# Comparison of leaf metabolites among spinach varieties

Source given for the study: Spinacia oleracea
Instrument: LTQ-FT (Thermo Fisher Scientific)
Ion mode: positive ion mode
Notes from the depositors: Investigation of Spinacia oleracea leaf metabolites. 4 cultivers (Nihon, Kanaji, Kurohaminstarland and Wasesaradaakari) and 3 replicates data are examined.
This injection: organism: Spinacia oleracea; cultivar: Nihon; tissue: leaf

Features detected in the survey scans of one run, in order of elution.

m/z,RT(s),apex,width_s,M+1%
378.035,1259,2.1e5,12,-
380.032,1259,6.8e4,48,-
935.245,1262,1.5e6,9,46
633.238,1262,9.8e4,12,-
468.244,1264,2.0e5,11,-
451.217,1264,1.4e5,9,-
627.155,1264,1.4e5,11,32
289.164,1264,7.0e4,11,-
403.215,1266,1.8e5,8,-
840.255,1268,6.3e4,11,-
641.171,1270,1.3e5,9,-
965.256,1275,2.4e6,9,47
965.205,1275,3.6e5,9,47
994.439,1275,1.2e5,7,93
482.614,1275,7.2e4,9,-
482.630,1275,6.5e4,9,-
837.245,1277,1.7e5,11,48
837.192,1277,5.3e4,9,-
378.035,1279,2.2e5,17,16
335.587,1279,5.6e4,9,-
671.181,1281,7.2e6,11,30
969.428,1281,7.0e5,9,65
969.178,1281,6.2e5,9,88
968.927,1281,3.2e5,12,-
335.592,1281,2.2e5,9,-
1341.359,1281,1.6e5,7,68
690.156,1281,1.1e5,9,63
335.584,1281,9.4e4,9,-
1136.971,1281,7.9e4,7,-
335.598,1281,6.6e4,9,-
335.595,1281,6.5e4,9,-
1136.720,1281,5.8e4,9,-
969.154,1283,1.1e5,7,-
969.402,1283,8.8e4,9,-
969.376,1283,8.1e4,9,17
969.124,1283,5.9e4,9,106
649.234,1286,8.0e5,10,35
958.677,1286,3.0e5,8,-
958.426,1286,2.2e5,8,115
235.180,1286,1.9e5,106,-
959.177,1286,1.5e5,8,-
958.176,1286,1.1e5,8,-
1120.734,1286,8.5e4,11,-
610.271,1286,7.6e4,8,-
295.092,1286,7.4e4,12,22
473.202,1286,6.5e4,10,-
380.032,1286,6.4e4,31,27
666.261,1289,5.0e5,10,25
376.038,1289,3.1e5,123,-
378.035,1289,2.2e5,80,-
937.167,1291,2.5e5,9,61
936.916,1291,2.4e5,9,-
936.665,1291,1.3e5,9,-
949.261,1295,4.4e5,8,46
926.414,1295,2.6e5,8,58
926.164,1295,2.5e5,8,89
925.913,1295,8.4e4,8,-
672.249,1299,8.1e4,10,-
637.212,1299,5.7e4,10,-
979.271,1302,3.3e5,10,51
698.286,1302,1.7e5,10,29
1009.282,1302,8.1e4,8,-
519.207,1302,7.3e4,8,-
380.032,1302,6.0e4,16,-
481.316,1304,9.2e5,10,36
463.305,1304,4.4e5,10,22
445.295,1304,4.4e5,8,27
961.624,1304,3.1e5,8,59
376.039,1304,2.0e5,10,-
681.259,1304,1.1e5,10,36
498.342,1304,8.1e4,8,-
522.342,1304,7.5e4,8,-
427.284,1304,6.9e4,8,-
949.261,1309,7.6e5,8,50
949.211,1309,9.7e4,8,44
497.311,1311,6.8e4,11,-
376.038,1316,2.2e5,12,-
757.182,1316,1.8e5,9,-
811.418,1316,5.6e4,81,-
1069.339,1318,8.8e4,16,53
979.270,1320,1.5e6,11,47
979.218,1320,2.0e5,11,47
380.032,1320,6.4e4,12,-
529.626,1320,5.9e4,9,63
996.298,1323,9.0e4,9,-
979.297,1323,7.7e4,11,-
376.038,1327,2.1e5,11,-
841.350,1330,2.8e5,8,42
520.275,1331,8.3e4,10,-
495.113,1333,1.6e6,8,21
989.219,1333,1.4e5,7,40
803.203,1338,8.5e5,12,38
252.086,1338,1.7e5,14,21
490.228,1340,1.5e5,10,-
455.191,1340,1.0e5,10,-
266.232,1340,5.7e4,47,-
965.257,1343,7.9e4,9,49
457.207,1345,2.0e5,11,17
492.244,1345,1.6e5,11,17
833.213,1351,1.7e6,9,41
380.032,1351,5.5e4,9,-
677.134,1356,7.2e4,18,35
467.158,1361,5.7e4,13,-
589.191,1363,7.9e5,11,28
624.228,1363,2.4e5,13,28
1281.574,1365,2.5e5,11,65
1298.601,1365,9.4e4,11,50
1149.531,1368,1.2e5,11,70
695.363,1368,1.1e5,9,42
519.331,1368,7.1e4,11,-
1083.356,1370,9.4e4,10,-
979.271,1370,8.6e4,6,-
591.207,1372,5.7e4,8,-
626.244,1374,5.8e4,13,35
609.217,1376,9.5e4,11,24
378.035,1387,2.2e5,34,13
509.129,1387,8.7e4,8,-
592.202,1388,9.2e4,12,37
269.138,1388,5.6e4,6,-
431.191,1390,1.9e5,8,31
448.217,1390,1.7e5,12,26
291.097,1390,1.4e5,8,-
721.281,1392,1.1e5,8,-
292.100,1392,6.0e4,10,-
308.123,1392,5.9e4,6,-
291.097,1397,5.0e5,14,18
490.228,1397,2.0e5,12,16
473.201,1397,1.6e5,10,23
763.291,1397,7.5e4,8,-
598.214,1399,8.1e4,12,21
308.124,1400,1.1e5,11,24
581.187,1400,1.1e5,12,24
817.218,1404,8.1e5,9,40
380.032,1413,5.9e4,11,-
695.292,1413,5.4e4,13,29
847.228,1415,1.8e6,11,42
866.203,1415,6.1e4,6,92
509.129,1419,3.9e5,9,16
817.219,1419,2.5e5,9,37
693.276,1422,1.0e5,11,39
509.092,1424,1.1e5,11,14
378.035,1426,2.2e5,33,-
677.281,1426,6.4e4,10,-
592.202,1428,1.3e5,10,33
266.232,1428,5.3e4,16,-
865.140,1438,7.4e4,23,75
366.176,1438,6.0e4,10,-
1034.173,1438,5.5e4,22,98
1370.288,1440,6.9e4,22,63
694.161,1442,3.9e5,22,33
655.150,1442,8.9e4,12,-
1015.199,1442,8.5e4,19,53
485.107,1442,7.9e4,17,18
677.134,1442,7.3e4,23,31
696.108,1442,6.8e4,23,68
1032.225,1444,2.3e5,19,54
715.081,1447,6.8e4,28,27
847.229,1450,1.0e5,10,45
380.032,1450,6.4e4,34,24
913.479,1456,7.0e4,8,-
597.238,1456,6.0e4,10,-
380.032,1464,8.0e4,13,-
261.557,1464,5.8e4,7,-
523.107,1466,6.8e6,15,28
261.555,1466,1.9e5,7,25
235.181,1466,1.7e5,15,21
262.056,1466,5.9e4,10,-
1045.210,1468,7.5e5,15,47
376.038,1469,2.9e5,78,-
378.035,1469,2.2e5,45,-
235.180,1469,1.8e5,106,21
523.121,1469,1.8e5,15,-
261.554,1469,1.8e5,15,27
261.552,1469,6.8e4,15,34
261.550,1469,5.6e4,15,42
523.130,1471,6.0e4,13,-
266.232,1471,6.0e4,21,-
1062.236,1471,5.5e4,13,52
679.297,1475,5.4e5,9,34
378.035,1480,2.0e5,8,-
692.365,1483,1.1e5,10,37
1119.521,1483,6.0e4,7,49
380.032,1491,6.5e4,34,-
378.035,1493,2.2e5,12,-
696.324,1494,7.5e4,9,32
679.800,1494,6.4e4,8,-
266.232,1494,5.4e4,21,-
679.297,1496,4.0e6,9,33
698.272,1496,1.3e5,8,95
339.649,1496,1.2e5,8,29
379.639,1496,1.1e5,11,-
1357.590,1496,1.0e5,6,77
680.287,1496,9.0e4,11,-
339.642,1496,5.5e4,8,22
523.144,1506,8.3e4,6,32
507.113,1509,7.0e5,8,24
537.123,1519,5.7e6,11,25
1073.240,1519,8.7e5,10,55
376.038,1519,3.0e5,26,15
268.563,1519,1.6e5,8,25
380.032,1519,6.8e4,19,-
268.566,1519,6.7e4,10,-
268.559,1519,5.9e4,13,25
556.097,1519,5.5e4,10,47
1145.397,1519,5.3e4,13,61
537.110,1521,6.2e5,10,22
537.138,1521,2.2e5,10,21
268.562,1522,1.9e5,13,-
538.135,1522,7.0e4,17,-
677.281,1526,3.0e5,10,42
235.180,1532,1.6e5,10,-
235.180,1545,1.6e5,86,-
811.417,1547,6.6e4,70,-
407.218,1549,1.8e5,6,63
376.038,1550,2.9e5,31,14
380.032,1550,6.4e4,13,-
765.297,1554,1.7e5,10,42
378.035,1557,2.2e5,20,-
380.032,1557,6.8e4,30,-
1265.578,1560,6.5e4,10,-
677.352,1565,6.4e4,7,-
609.144,1567,7.3e4,9,-
376.038,1576,2.6e5,19,-
378.035,1576,2.1e5,14,-
976.511,1576,1.0e5,8,-
959.484,1576,9.3e4,8,-
1265.578,1586,4.3e5,12,68
1266.078,1586,1.1e5,10,-
1282.604,1586,9.5e4,12,60
503.336,1586,6.0e4,20,-
1089.510,1590,1.1e5,10,-
224.185,1590,6.3e4,12,-
1133.536,1593,1.9e5,12,59
679.368,1593,1.1e5,18,34
825.426,1593,5.4e4,12,-
807.344,1593,5.3e4,10,37
1150.562,1596,1.3e5,10,51
540.946,1602,5.3e4,31,-
378.035,1606,2.0e5,12,16
825.390,1610,3.0e5,13,44
987.443,1612,1.9e5,13,49
1004.470,1612,9.5e4,13,58
378.035,1616,2.3e5,8,-
1041.178,1622,5.4e5,13,48
260.545,1622,1.4e5,6,19
521.092,1624,4.9e6,13,23
260.547,1624,1.6e5,13,17
260.543,1624,6.0e4,10,37
1041.120,1624,5.5e4,13,45
957.469,1633,2.2e5,8,54
974.496,1633,1.7e5,8,48
663.374,1633,1.6e5,8,-
795.416,1633,1.1e5,8,50
487.341,1633,6.4e4,8,-
706.544,1639,6.5e4,26,-
1235.569,1641,2.1e5,8,66
1252.596,1641,7.3e4,8,74
706.453,1641,6.1e4,21,-
380.032,1645,6.8e4,14,-
943.490,1649,2.0e5,9,52
649.394,1649,7.4e4,9,-
781.437,1649,6.1e4,9,-
1103.527,1653,1.0e5,8,63
1120.553,1653,9.1e4,8,64
679.369,1653,8.1e4,8,29
380.032,1655,6.8e4,42,-
1075.532,1659,8.0e4,11,65
1092.558,1659,7.9e4,9,-
913.479,1659,5.3e4,9,-
1307.590,1664,7.7e4,9,90
823.375,1670,7.2e5,14,49
1002.455,1670,2.3e5,12,55
985.428,1670,1.6e5,14,54
823.336,1670,9.1e4,14,52
532.704,1670,5.4e4,12,63
505.097,1672,8.9e5,11,29
235.180,1675,1.8e5,143,-
1039.199,1675,7.7e4,8,-
376.038,1677,3.0e5,140,16
535.108,1679,2.3e6,14,25
1069.209,1679,3.9e5,12,55
267.554,1679,5.5e4,12,-
593.113,1684,7.2e4,9,-
809.396,1686,2.3e5,17,46
235.181,1686,1.7e5,16,22
971.448,1691,3.0e5,22,52
988.475,1693,1.9e5,24,55
378.035,1699,1.9e5,12,-
378.035,1709,2.0e5,11,16
724.287,1709,6.3e4,9,-
1409.618,1711,1.0e5,9,84
1307.588,1719,3.4e5,10,80
1324.615,1719,8.6e4,13,78
693.785,1719,5.4e4,13,61
378.035,1721,2.1e5,9,-
781.436,1721,6.7e4,9,-
1076.562,1725,1.2e5,9,55
897.483,1725,6.3e4,9,-
1059.536,1725,5.3e4,9,-
1192.572,1733,8.5e4,8,58
1175.546,1733,8.4e4,9,63
235.181,1739,1.5e5,24,-
807.379,1744,6.4e4,17,50
378.035,1746,2.2e5,49,-
380.032,1746,6.6e4,66,-
986.458,1746,6.4e4,17,58
669.144,1758,1.4e5,11,38
971.448,1764,6.0e4,18,60
809.395,1766,1.6e5,18,-
988.474,1766,1.0e5,18,58
663.302,1773,1.0e5,9,41
699.155,1778,7.1e5,10,35
439.357,1788,1.0e5,8,26
944.521,1788,1.0e5,9,53
1277.576,1794,7.0e4,9,73
378.035,1805,2.2e5,43,-
972.479,1827,2.0e5,26,54
793.400,1829,1.3e5,26,37
439.357,1833,1.0e5,21,28
713.170,1838,2.6e5,11,40
378.035,1840,2.0e5,18,-
645.291,1852,4.8e5,8,31
378.035,1854,2.1e5,20,-
683.160,1861,1.3e5,10,42
376.038,1863,3.0e5,391,-
731.291,1875,2.2e5,11,43
378.035,1878,2.3e5,65,-
235.180,1896,1.8e5,140,-
380.032,1902,7.3e4,142,-
667.128,1915,6.9e4,11,42
811.417,1926,7.8e4,857,-
380.032,1932,6.1e4,29,-
697.139,1935,4.8e5,12,41
215.164,1946,1.2e5,11,10
316.284,1962,1.0e5,5,26
378.035,1971,2.1e5,54,-
235.180,1993,1.6e5,10,25
380.032,1993,6.3e4,89,18
711.154,2001,1.2e5,10,42
469.353,2003,5.6e4,271,47
378.035,2013,2.0e5,25,16
681.144,2024,2.1e5,11,40
378.035,2030,1.9e5,7,-
540.946,2053,6.0e4,343,-
378.035,2057,2.1e5,69,16
378.035,2108,2.1e5,38,-
380.032,2147,6.9e4,119,-
1092.315,2149,9.7e4,18,19
809.395,2149,5.5e4,18,-
1092.064,2151,8.6e4,16,100
1092.816,2151,6.2e4,14,-
235.181,2155,1.6e5,8,26
380.032,2155,6.4e4,10,-
677.373,2159,3.1e5,12,34
694.400,2159,2.5e5,12,34
378.035,2165,2.3e5,30,-
266.232,2176,1.7e5,22,12
404.206,2176,9.6e4,5,32
249.206,2176,6.9e4,15,17
387.180,2178,1.2e5,11,23
1232.353,2182,6.0e4,15,174
380.032,2191,7.1e4,12,-
126.542,2192,5.3e4,8,-
380.032,2194,7.2e4,15,-
253.086,2196,5.0e6,10,14
505.164,2196,9.6e5,10,43
376.038,2196,3.0e5,25,16
126.543,2196,1.3e5,8,-
126.542,2196,7.9e4,12,-
235.180,2197,1.9e5,237,-
810.414,2199,2.0e5,861,-
126.543,2199,1.3e5,12,-
1123.675,2199,5.4e4,35,-
677.373,2201,1.5e5,9,36
694.400,2201,1.0e5,10,33
253.086,2202,1.4e6,8,-
254.089,2207,8.7e4,9,-
476.277,2210,5.5e4,9,31
376.038,2214,3.0e5,41,16
810.916,2215,1.6e5,863,-
599.409,2215,1.3e5,15,43
380.032,2227,7.4e4,35,-
378.035,2228,2.3e5,31,-
378.035,2243,2.1e5,16,15
380.032,2253,6.8e4,19,-
518.324,2258,2.1e5,12,19
380.032,2263,6.7e4,24,-
380.031,2284,6.4e4,5,-
740.522,2297,5.3e4,304,-
376.038,2298,2.9e5,116,15
518.324,2298,1.9e5,12,21
235.180,2310,2.0e5,132,22
378.035,2334,2.1e5,8,-
378.035,2341,2.3e5,15,-
380.032,2341,7.1e4,139,-
469.353,2341,5.5e4,164,42
478.292,2349,1.0e5,11,30
1102.818,2356,6.4e4,12,30
378.035,2359,2.3e5,38,14
599.409,2370,2.6e5,14,39
